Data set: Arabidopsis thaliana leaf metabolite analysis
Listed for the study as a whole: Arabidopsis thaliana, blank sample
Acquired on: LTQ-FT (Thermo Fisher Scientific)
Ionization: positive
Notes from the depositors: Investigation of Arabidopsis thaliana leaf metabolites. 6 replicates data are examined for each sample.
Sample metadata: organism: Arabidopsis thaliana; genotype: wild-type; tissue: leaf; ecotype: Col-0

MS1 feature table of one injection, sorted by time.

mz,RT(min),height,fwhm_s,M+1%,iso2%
1120.730,36.87,1.6e4,22,-,-
607.265,36.88,2.2e4,18,-,-
1101.239,36.90,2.1e4,4,-,-
311.995,36.91,3.5e4,5,-,-
731.179,36.91,3.3e4,6,-,-
207.065,36.91,1.9e4,5,-,-
249.206,36.91,1.7e4,51,-,-
377.084,36.91,1.7e4,9,-,-
308.003,36.93,1.6e4,5,-,-
378.039,36.99,1.7e4,8,-,-
271.188,37.01,1.6e4,16,-,-
1125.719,37.01,1.3e4,7,-,-
611.287,37.01,1.2e4,14,-,-
236.184,37.02,2.9e4,7,-,-
1162.557,37.02,2.3e4,5,-,-
540.612,37.04,2.5e4,6,-,-
1140.656,37.04,2.2e4,9,-,-
1102.647,37.08,9.5e3,7,-,-
594.349,37.16,2.5e4,7,-,-
599.304,37.16,2.1e4,5,-,-
1253.530,37.16,9.7e3,5,-,-
1191.590,37.17,1.4e4,5,-,-
810.889,37.22,1.1e4,6,-,-
609.265,37.25,1.2e4,11,-,-
540.612,37.37,3.6e4,10,-,-
236.184,37.37,2.6e4,4,-,-
1120.728,37.37,1.4e4,10,-,-
271.188,37.38,1.6e4,32,-,-
1176.575,37.40,2.7e4,8,-,-
609.264,37.40,1.2e4,17,-,-
309.004,37.41,1.1e4,6,-,-
378.039,37.48,1.4e4,16,-,-
611.289,37.49,1.2e4,4,-,-
1132.547,37.57,3.4e4,16,69,-
379.038,37.58,2.2e4,12,-,-
1204.568,37.60,2.1e4,6,-,-
377.041,37.67,2.5e4,21,-,-
236.184,37.69,3.7e4,18,-,-
607.266,37.69,1.2e4,8,-,-
1101.642,37.69,1.2e4,16,-,-
249.206,37.75,1.8e4,14,-,-
378.028,37.76,8.3e3,13,-,-
311.995,37.78,3.5e4,23,-,-
1101.444,37.78,2.7e4,7,89,-
376.042,37.81,1.7e4,6,-,-
1176.572,37.84,2.8e4,9,44,-
1140.656,37.95,2.5e4,13,-,-
811.920,37.95,1.8e4,9,-,-
953.424,37.96,2.2e4,8,-,-
1174.559,37.98,2.1e4,7,-,-
236.184,38.01,3.6e4,6,-,-
1133.550,38.02,2.8e4,7,-,-
311.001,38.04,1.3e4,25,-,-
249.206,38.07,2.4e4,17,-,-
1103.703,38.10,3.6e4,134,-,-
377.041,38.10,2.4e4,45,-,-
1116.554,38.11,2.2e4,8,-,-
379.038,38.11,2.1e4,23,-,-
376.031,38.13,8.8e3,9,-,-
810.386,38.13,8.1e3,6,-,-
607.265,38.17,1.5e4,15,-,-
1096.525,38.20,2.3e4,11,-,-
1125.630,38.20,1.3e4,55,-,-
378.028,38.31,8.9e3,5,-,-
528.180,38.37,2.0e4,12,-,-
1125.631,38.38,1.1e4,9,-,-
1128.499,38.40,2.5e4,13,61,-
310.000,38.40,1.7e4,7,-,-
1131.561,38.41,2.4e4,7,-,-
236.185,38.49,2.2e4,6,-,-
1232.599,38.52,1.3e4,5,-,-
810.386,38.52,1.1e4,7,-,-
378.028,38.52,8.6e3,10,-,-
376.031,38.58,1.2e4,28,-,-
1160.578,38.63,3.7e4,14,-,-
953.437,38.67,2.2e4,12,-,-
307.996,38.67,8.2e3,7,-,-
1161.582,38.69,2.4e4,12,-,-
1174.593,38.70,2.0e4,5,-,-
249.206,38.70,1.4e4,14,-,-
1125.630,38.70,1.3e4,15,-,-
271.188,38.72,1.6e4,24,-,-
236.184,38.75,3.3e4,8,-,-
309.004,38.76,1.5e4,11,-,-
378.039,38.76,1.4e4,13,-,-
311.995,38.81,3.3e4,69,-,-
377.041,38.84,2.7e4,10,-,-
1137.575,38.84,1.5e4,6,-,-
607.265,38.85,1.3e4,4,-,-
511.290,38.87,2.7e4,7,-,-
609.292,38.87,2.0e4,19,-,-
1174.592,38.88,1.7e4,6,-,-
311.001,38.98,1.5e4,6,-,-
378.039,38.98,1.4e4,10,-,-
482.223,39.01,4.1e4,6,-,-
1125.631,39.05,1.3e4,14,-,-
249.206,39.07,1.6e4,8,-,-
1175.595,39.08,2.6e4,3,-,-
236.184,39.13,3.3e4,5,-,-
810.387,39.19,9.5e3,12,-,-
